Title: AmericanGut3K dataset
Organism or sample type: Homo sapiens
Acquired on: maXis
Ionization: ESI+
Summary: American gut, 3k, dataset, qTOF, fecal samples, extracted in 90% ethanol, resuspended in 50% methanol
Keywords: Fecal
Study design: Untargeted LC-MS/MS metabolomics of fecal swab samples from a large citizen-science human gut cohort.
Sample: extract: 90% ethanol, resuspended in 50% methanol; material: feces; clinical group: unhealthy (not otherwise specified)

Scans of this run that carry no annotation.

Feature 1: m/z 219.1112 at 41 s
|MZ|height|
|:---|:---|
|104.949|0.56|
|124.077|0.41|
|134.954|0.31|
|137.135|0.51|
|149.011|0.39|
|172.953|0.80|
|194.995|0.44|
|196.921|0.53|
|198.936|0.46|
|203.063|0.58|
|214.996|0.37|
|216.790|0.29|
|217.109|0.58|
|219.111|1.00|

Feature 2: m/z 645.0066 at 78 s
|MZ|height|
|:---|:---|
|290.010|0.72|
|302.340|0.97|
|327.065|0.75|
|388.844|0.97|
|452.765|0.69|
|464.815|0.66|
|483.002|0.88|
|504.740|1.00|
|552.259|0.66|
|552.428|0.88|
|555.526|0.63|
|605.493|0.81|
|642.877|0.69|
|643.001|0.75|

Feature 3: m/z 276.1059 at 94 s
|MZ|height|
|:---|:---|
|149.938|0.21|
|169.929|0.20|
|186.940|0.23|
|191.967|0.23|
|217.111|1.00|
|246.990|0.20|
|262.917|0.17|
|272.828|0.22|

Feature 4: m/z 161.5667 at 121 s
|MZ|height|
|:---|:---|
|126.047|1.00|
|139.048|0.73|
|139.987|0.66|
|142.976|0.52|
|159.060|0.75|

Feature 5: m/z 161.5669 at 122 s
|MZ|height|
|:---|:---|
|84.961|0.22|
|100.989|0.20|
|110.859|0.23|
|126.038|0.24|
|127.047|0.43|
|139.048|0.26|
|139.984|0.25|
|145.017|0.24|
|148.058|1.00|
|157.019|0.21|
|159.966|0.23|

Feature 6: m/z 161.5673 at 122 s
|MZ|height|
|:---|:---|
|116.969|0.15|
|117.067|0.10|
|117.976|0.10|
|126.043|0.35|
|135.047|0.14|
|137.932|0.27|
|137.991|0.22|
|139.053|1.00|
|139.987|0.14|
|145.019|0.25|
|148.058|0.36|

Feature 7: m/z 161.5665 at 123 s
|MZ|height|
|:---|:---|
|114.964|0.22|
|119.005|0.35|
|126.045|0.88|
|139.984|0.25|
|145.017|0.25|
|148.057|1.00|

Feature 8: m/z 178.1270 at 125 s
|MZ|height|
|:---|:---|
|119.051|1.00|
|133.959|0.37|
|147.966|0.58|
|154.942|0.39|

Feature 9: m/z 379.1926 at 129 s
|MZ|height|
|:---|:---|
|99.001|0.08|
|187.970|0.10|
|194.778|0.06|
|228.197|0.07|
|232.931|0.09|
|248.882|0.06|
|249.065|0.07|
|253.087|0.06|
|340.847|0.07|
|340.874|0.07|
|355.194|0.08|
|360.969|0.08|
|376.998|0.08|
|379.191|1.00|

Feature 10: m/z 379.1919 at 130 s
|MZ|height|
|:---|:---|
|222.886|0.08|
|228.203|0.07|
|276.912|0.06|
|297.026|0.06|
|319.999|0.08|
|329.892|0.13|
|331.213|0.05|
|335.208|0.07|
|341.047|0.06|
|355.194|0.10|
|356.213|0.06|
|377.143|0.30|
|379.191|1.00|

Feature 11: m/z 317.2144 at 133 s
|MZ|height|
|:---|:---|
|102.092|1.00|
|123.116|0.15|
|128.105|0.11|
|150.007|0.09|
|155.972|0.10|
|173.981|0.12|
|184.167|0.34|
|278.092|0.18|
|308.879|0.08|

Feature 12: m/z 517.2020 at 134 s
|MZ|height|
|:---|:---|
|223.030|0.09|
|290.937|0.09|
|300.834|0.08|
|317.014|0.13|
|336.993|0.07|
|375.805|0.08|
|378.837|0.07|
|389.010|0.11|
|419.216|0.08|
|437.237|0.21|
|439.210|0.10|
|473.914|0.09|
|499.181|0.07|
|517.204|1.00|

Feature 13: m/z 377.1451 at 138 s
|MZ|height|
|:---|:---|
|174.899|0.09|
|179.139|0.08|
|182.037|0.10|
|195.048|0.08|
|195.066|0.09|
|261.131|0.09|
|293.934|0.15|
|294.791|0.08|
|296.030|0.08|
|319.129|0.13|
|335.983|0.11|
|353.179|0.08|
|355.112|0.08|
|377.142|1.00|

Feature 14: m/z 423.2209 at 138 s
|MZ|height|
|:---|:---|
|89.046|0.06|
|96.088|0.07|
|107.066|0.09|
|246.914|0.07|
|256.946|0.07|
|332.937|0.07|
|340.940|0.09|
|347.159|0.07|
|355.364|0.07|
|356.021|0.07|
|377.077|0.08|
|407.159|0.08|
|421.233|0.08|
|423.218|1.00|

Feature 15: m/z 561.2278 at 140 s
|MZ|height|
|:---|:---|
|242.965|0.08|
|249.984|0.12|
|261.956|0.11|
|329.043|0.09|
|369.122|0.09|
|397.002|0.09|
|437.240|0.10|
|439.813|0.09|
|481.256|0.26|
|482.277|0.11|
|542.090|0.09|
|543.210|0.12|
|543.240|0.10|
|561.229|1.00|

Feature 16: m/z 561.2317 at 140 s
|MZ|height|
|:---|:---|
|159.118|0.16|
|171.059|0.07|
|419.188|0.07|
|438.980|0.07|
|439.977|0.07|
|444.794|0.09|
|449.808|0.07|
|455.163|0.07|
|463.255|0.10|
|481.261|0.34|
|482.276|0.10|
|543.210|0.18|
|548.629|0.10|
|561.229|1.00|

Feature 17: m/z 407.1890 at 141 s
|MZ|height|
|:---|:---|
|99.988|0.08|
|157.080|0.05|
|167.022|0.05|
|246.901|0.06|
|250.111|0.07|
|293.008|0.05|
|305.163|0.04|
|334.944|0.05|
|337.214|0.10|
|342.841|0.07|
|357.237|0.09|
|363.863|0.06|
|383.985|0.10|
|407.189|1.00|

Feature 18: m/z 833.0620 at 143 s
|MZ|height|
|:---|:---|
|293.015|1.00|
|294.019|0.12|
|295.012|0.08|
|311.025|0.07|
|563.038|0.18|

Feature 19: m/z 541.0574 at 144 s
|MZ|height|
|:---|:---|
|156.012|0.45|
|271.032|1.00|
|272.036|0.11|
|273.029|0.05|

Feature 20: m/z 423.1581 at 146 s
|MZ|height|
|:---|:---|
|135.079|0.08|
|183.057|0.10|
|196.057|0.10|
|243.827|0.08|
|281.133|0.09|
|317.074|0.10|
|324.979|0.13|
|363.023|0.10|
|363.167|0.17|
|363.198|0.13|
|395.681|0.13|
|415.760|0.08|
|421.172|1.00|
|423.160|0.83|

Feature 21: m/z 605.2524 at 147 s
|MZ|height|
|:---|:---|
|267.066|0.13|
|329.933|0.11|
|340.406|0.08|
|365.072|0.08|
|415.051|0.08|
|419.221|0.16|
|425.153|0.15|
|481.161|0.10|
|507.270|0.13|
|525.291|0.24|
|538.106|0.10|
|587.246|0.15|
|588.941|0.12|
|605.254|1.00|

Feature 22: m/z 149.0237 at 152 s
|MZ|height|
|:---|:---|
|86.060|0.06|
|91.056|0.05|
|121.030|0.13|
|130.003|0.11|
|130.088|0.12|
|149.027|1.00|

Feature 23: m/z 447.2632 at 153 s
|MZ|height|
|:---|:---|
|87.042|0.07|
|89.061|0.14|
|103.040|0.23|
|131.072|0.09|
|133.085|0.29|
|147.064|0.09|
|177.111|0.14|
|191.092|0.13|
|207.123|0.06|
|235.116|0.10|
|390.736|0.07|
|393.208|0.08|
|429.234|1.00|
|430.234|0.18|

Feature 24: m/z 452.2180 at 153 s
|MZ|height|
|:---|:---|
|107.069|0.04|
|167.043|0.08|
|280.963|0.04|
|315.028|0.04|
|334.809|0.03|
|337.202|0.03|
|340.105|0.05|
|349.179|0.03|
|384.849|0.04|
|388.962|0.03|
|393.210|0.60|
|394.207|0.09|
|450.173|0.03|
|452.219|1.00|

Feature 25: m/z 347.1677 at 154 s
|MZ|height|
|:---|:---|
|135.114|0.06|
|159.016|0.07|
|173.093|0.10|
|213.083|0.08|
|241.054|0.07|
|269.072|0.08|
|288.040|0.12|
|288.931|0.07|
|294.040|0.05|
|303.156|0.09|
|310.216|0.05|
|311.037|0.11|
|347.171|1.00|

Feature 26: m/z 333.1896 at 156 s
|MZ|height|
|:---|:---|
|107.082|0.05|
|116.108|0.07|
|157.022|0.04|
|168.912|0.06|
|195.042|0.06|
|206.919|0.04|
|215.020|0.06|
|255.027|0.05|
|259.017|0.06|
|279.989|0.04|
|311.033|0.08|
|331.169|0.04|
|333.187|1.00|

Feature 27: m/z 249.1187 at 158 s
|MZ|height|
|:---|:---|
|109.098|0.02|
|139.054|0.02|
|145.020|0.03|
|161.066|0.05|
|163.028|0.06|
|183.077|0.09|
|189.045|0.05|
|196.086|0.07|
|204.183|0.03|
|205.093|0.06|
|207.052|0.07|
|227.105|0.19|
|233.073|0.04|
|249.117|1.00|

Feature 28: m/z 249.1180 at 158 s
|MZ|height|
|:---|:---|
|124.991|0.03|
|133.080|0.03|
|145.017|0.03|
|151.937|0.03|
|162.057|0.04|
|166.008|0.03|
|174.072|0.06|
|183.079|0.04|
|200.140|0.03|
|205.092|0.07|
|207.054|0.13|
|226.954|0.05|
|233.071|0.06|
|249.118|1.00|

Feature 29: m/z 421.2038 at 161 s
|MZ|height|
|:---|:---|
|131.001|0.05|
|156.996|0.06|
|177.955|0.09|
|179.041|0.06|
|182.929|0.07|
|198.965|0.08|
|273.153|0.05|
|277.847|0.08|
|325.102|0.07|
|357.223|0.06|
|376.995|0.06|
|393.229|0.18|
|396.962|0.07|
|421.208|1.00|

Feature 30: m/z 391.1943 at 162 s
|MZ|height|
|:---|:---|
|149.023|0.06|
|223.032|0.06|
|244.044|0.06|
|250.909|0.06|
|298.909|0.10|
|307.168|0.06|
|309.830|0.07|
|314.829|0.06|
|316.066|0.05|
|331.068|0.08|
|334.098|0.08|
|386.096|0.08|
|389.170|0.13|
|391.194|1.00|

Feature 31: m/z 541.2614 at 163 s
|MZ|height|
|:---|:---|
|177.997|0.05|
|223.062|0.04|
|319.086|0.03|
|327.041|0.03|
|378.949|0.05|
|407.149|0.03|
|408.502|0.04|
|435.964|0.03|
|437.237|0.05|
|499.043|0.03|
|523.041|0.03|
|524.230|0.04|
|539.269|0.56|
|541.262|1.00|

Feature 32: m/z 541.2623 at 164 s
|MZ|height|
|:---|:---|
|481.262|0.11|
|482.270|0.04|
|539.267|1.00|
|541.260|0.46|

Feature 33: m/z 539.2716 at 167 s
|MZ|height|
|:---|:---|
|189.094|0.02|
|237.078|0.04|
|259.087|0.02|
|302.947|0.03|
|374.937|0.03|
|478.028|0.02|
|481.265|0.15|
|482.272|0.12|
|500.946|0.03|
|502.673|0.05|
|515.747|0.04|
|536.323|0.03|
|537.282|0.08|
|539.268|1.00|

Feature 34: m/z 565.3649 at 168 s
|MZ|height|
|:---|:---|
|89.060|0.57|
|131.073|0.07|
|133.086|0.66|
|134.088|0.05|
|177.114|0.26|
|221.140|0.08|
|397.240|0.06|
|503.299|0.05|
|547.332|1.00|
|548.337|0.30|
|549.348|0.06|
|565.358|0.32|

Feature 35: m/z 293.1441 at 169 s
|MZ|height|
|:---|:---|
|89.059|0.10|
|133.085|0.05|
|174.075|0.05|
|189.042|0.09|
|196.085|0.03|
|203.067|0.03|
|205.088|0.05|
|207.052|0.06|
|240.109|0.03|
|251.083|0.13|
|252.079|0.03|
|271.132|0.17|
|277.095|0.06|
|293.145|1.00|

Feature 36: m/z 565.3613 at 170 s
|MZ|height|
|:---|:---|
|89.060|0.38|
|90.063|0.07|
|118.002|0.05|
|131.067|0.05|
|133.085|0.44|
|134.091|0.04|
|177.114|0.48|
|221.139|0.07|
|265.163|0.05|
|327.193|0.06|
|503.306|0.05|
|547.335|1.00|
|548.339|0.18|
|565.363|0.23|

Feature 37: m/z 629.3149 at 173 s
|MZ|height|
|:---|:---|
|267.129|0.04|
|271.153|0.04|
|303.099|0.04|
|329.357|0.04|
|337.173|0.04|
|396.865|0.04|
|402.461|0.05|
|404.778|0.04|
|496.355|0.04|
|525.284|0.05|
|554.969|0.06|
|610.859|0.04|
|627.316|0.59|
|629.311|1.00|

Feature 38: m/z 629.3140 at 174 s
|MZ|height|
|:---|:---|
|241.153|0.05|
|327.235|0.04|
|341.075|0.05|
|556.984|0.04|
|569.321|0.05|
|627.318|0.92|
|629.319|1.00|

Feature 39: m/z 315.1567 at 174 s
|MZ|height|
|:---|:---|
|123.119|0.02|
|133.089|0.04|
|145.001|0.02|
|188.110|0.04|
|207.056|0.06|
|225.063|0.03|
|233.071|0.06|
|235.121|0.02|
|239.154|0.04|
|251.081|0.04|
|252.084|0.04|
|277.095|0.08|
|280.058|0.03|
|315.157|1.00|

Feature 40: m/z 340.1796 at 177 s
|MZ|height|
|:---|:---|
|89.059|0.03|
|123.079|0.02|
|133.084|0.02|
|144.077|0.03|
|214.107|0.02|
|219.123|0.02|
|237.082|0.03|
|258.959|0.02|
|312.898|0.02|
|322.859|0.02|
|329.694|0.04|
|338.191|0.02|
|338.674|0.02|
|340.180|1.00|

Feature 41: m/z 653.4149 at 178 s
|MZ|height|
|:---|:---|
|87.046|0.09|
|89.060|0.91|
|131.070|0.06|
|133.086|1.00|
|134.090|0.10|
|177.112|0.34|
|221.139|0.08|
|635.386|0.81|
|636.388|0.30|
|637.390|0.06|
|653.415|0.76|

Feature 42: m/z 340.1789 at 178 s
|MZ|height|
|:---|:---|
|89.060|0.02|
|129.054|0.01|
|133.090|0.03|
|142.041|0.01|
|177.111|0.01|
|278.122|0.01|
|282.896|0.01|
|294.143|0.02|
|319.047|0.02|
|330.187|0.01|
|337.676|0.01|
|338.169|0.02|
|338.206|0.01|
|340.178|1.00|

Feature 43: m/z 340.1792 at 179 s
|MZ|height|
|:---|:---|
|144.078|0.09|
|177.111|0.03|
|239.930|0.02|
|260.963|0.03|
|277.074|0.03|
|314.869|0.03|
|314.992|0.03|
|317.070|0.03|
|332.167|0.03|
|337.008|0.02|
|338.016|0.02|
|338.147|0.03|
|338.173|0.03|
|340.179|1.00|

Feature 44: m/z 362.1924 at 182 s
|MZ|height|
|:---|:---|
|89.060|0.07|
|130.997|0.02|
|133.087|0.05|
|144.078|0.02|
|153.094|0.02|
|154.068|0.02|
|177.110|0.03|
|188.107|0.03|
|210.119|0.03|
|303.006|0.02|
|351.715|0.03|
|360.186|0.04|
|360.687|0.02|
|362.193|1.00|

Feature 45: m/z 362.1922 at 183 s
|MZ|height|
|:---|:---|
|89.060|0.07|
|124.079|0.04|
|133.090|0.03|
|161.069|0.03|
|162.063|0.03|
|188.085|0.03|
|193.139|0.03|
|207.061|0.03|
|210.117|0.04|
|227.125|0.03|
|233.071|0.04|
|233.133|0.04|
|351.707|0.05|
|362.192|1.00|

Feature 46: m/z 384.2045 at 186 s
|MZ|height|
|:---|:---|
|89.059|0.12|
|133.088|0.07|
|144.079|0.04|
|166.088|0.04|
|177.114|0.02|
|188.108|0.02|
|210.119|0.04|
|221.143|0.03|
|283.174|0.02|
|353.739|0.02|
|381.703|0.05|
|381.733|0.03|
|382.201|0.03|
|384.206|1.00|

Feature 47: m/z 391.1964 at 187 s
|MZ|height|
|:---|:---|
|89.059|0.19|
|131.088|0.13|
|133.088|0.29|
|135.087|0.08|
|166.092|0.09|
|177.112|0.22|
|195.098|0.10|
|199.128|0.22|
|207.057|0.08|
|251.125|0.09|
|265.051|0.12|
|349.009|0.11|
|380.706|0.09|
|391.196|1.00|

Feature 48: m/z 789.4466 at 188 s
|MZ|height|
|:---|:---|
|89.060|0.02|
|133.085|0.01|
|134.091|0.01|
|169.085|0.01|
|219.128|0.01|
|677.914|0.01|
|741.482|0.01|
|768.470|0.02|
|768.527|0.01|
|785.498|0.07|
|785.801|0.01|
|786.498|0.03|
|787.309|0.01|
|789.446|1.00|

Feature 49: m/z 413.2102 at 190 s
|MZ|height|
|:---|:---|
|89.059|0.46|
|102.068|0.07|
|106.037|0.08|
|124.080|0.07|
|133.088|0.24|
|155.095|0.17|
|177.115|0.22|
|199.123|0.11|
|222.139|0.10|
|243.157|0.07|
|248.065|0.08|
|406.751|0.07|
|410.699|0.11|
|413.209|1.00|

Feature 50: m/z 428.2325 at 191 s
|MZ|height|
|:---|:---|
|89.060|0.08|
|133.085|0.08|
|144.079|0.06|
|166.092|0.06|
|177.112|0.04|
|188.104|0.05|
|232.131|0.07|
|251.081|0.02|
|395.229|0.02|
|417.243|0.03|
|417.752|0.03|
|425.726|0.11|
|426.230|0.14|
|428.233|1.00|

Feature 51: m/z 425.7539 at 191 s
|MZ|height|
|:---|:---|
|89.059|1.00|
|133.087|0.45|
|144.078|0.41|
|166.090|0.28|
|177.113|0.48|
|188.103|0.35|
|210.120|0.16|
|221.137|0.29|
|232.129|0.33|
|254.138|0.16|
|262.127|0.16|
|276.157|0.18|
|417.240|0.27|
|417.739|0.19|

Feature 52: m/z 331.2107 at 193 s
|MZ|height|
|:---|:---|
|149.058|0.02|
|169.057|0.02|
|196.134|0.01|
|216.069|0.01|
|222.933|0.02|
|263.114|0.02|
|287.152|0.02|
|293.076|0.02|
|307.152|0.03|
|311.898|0.02|
|311.981|0.02|
|328.690|0.03|
|329.194|0.11|
|331.210|1.00|

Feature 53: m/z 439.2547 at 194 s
|MZ|height|
|:---|:---|
|89.059|1.00|
|102.068|0.10|
|124.080|0.11|
|133.088|0.92|
|134.089|0.12|
|144.078|0.24|
|166.091|0.50|
|177.113|0.35|
|188.103|0.13|
|210.115|0.16|
|221.141|0.12|
|232.128|0.13|
|254.142|0.18|
|439.252|0.16|

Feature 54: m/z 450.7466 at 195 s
|MZ|height|
|:---|:---|
|89.060|0.22|
|133.087|0.20|
|144.079|0.06|
|166.090|0.05|
|177.115|0.03|
|188.104|0.13|
|210.118|0.13|
|221.137|0.03|
|254.142|0.08|
|439.251|0.06|
|439.750|0.15|
|448.236|0.10|
|449.246|0.03|
|450.745|1.00|

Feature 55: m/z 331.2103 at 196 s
|MZ|height|
|:---|:---|
|112.989|0.05|
|187.099|0.05|
|227.192|0.08|
|235.883|0.07|
|249.120|0.07|
|271.154|0.06|
|278.163|0.09|
|286.109|0.06|
|297.928|0.06|
|306.985|0.05|
|308.985|0.07|
|329.160|0.08|
|329.195|0.18|
|331.208|1.00|

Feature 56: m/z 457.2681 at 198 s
|MZ|height|
|:---|:---|
|80.054|0.22|
|89.058|0.93|
|102.067|0.19|
|103.039|0.48|
|133.087|1.00|
|155.099|0.15|
|166.090|0.16|
|177.114|0.88|
|188.106|0.18|
|199.128|0.63|
|221.137|0.28|
|232.133|0.16|
|243.153|0.17|
|265.163|0.18|

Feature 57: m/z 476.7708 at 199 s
|MZ|height|
|:---|:---|
|89.062|0.93|
|103.040|0.43|
|131.073|0.49|
|133.086|1.00|
|146.048|0.41|
|177.100|0.40|
|195.105|0.36|
|201.114|0.36|
|242.885|0.26|
|273.139|0.35|
|283.827|0.29|
|420.316|0.33|
|428.260|0.40|
|468.257|0.51|

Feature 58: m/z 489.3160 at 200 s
|MZ|height|
|:---|:---|
|89.059|0.87|
|133.087|1.00|
|177.113|0.81|
|188.105|0.30|
|193.053|0.21|
|210.114|0.38|
|232.129|0.22|
|265.170|0.23|
|276.155|0.18|
|480.803|0.24|
|481.264|0.20|
|481.306|0.21|
|483.289|0.62|
|483.778|0.22|

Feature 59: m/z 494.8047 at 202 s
|MZ|height|
|:---|:---|
|80.055|0.15|
|87.045|0.09|
|89.060|0.89|
|102.068|0.21|
|124.079|0.12|
|133.086|1.00|
|146.094|0.07|
|155.099|0.25|
|168.106|0.06|
|177.113|0.62|
|186.116|0.06|
|199.124|0.15|
|221.138|0.18|
|265.164|0.10|

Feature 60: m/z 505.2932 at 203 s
|MZ|height|
|:---|:---|
|89.060|0.92|
|90.062|0.10|
|133.086|1.00|
|144.078|0.19|
|155.100|0.11|
|166.090|0.36|
|177.114|0.58|
|188.105|0.40|
|199.125|0.18|
|210.117|0.34|
|221.139|0.38|
|232.131|0.18|
|254.143|0.08|
|265.166|0.10|
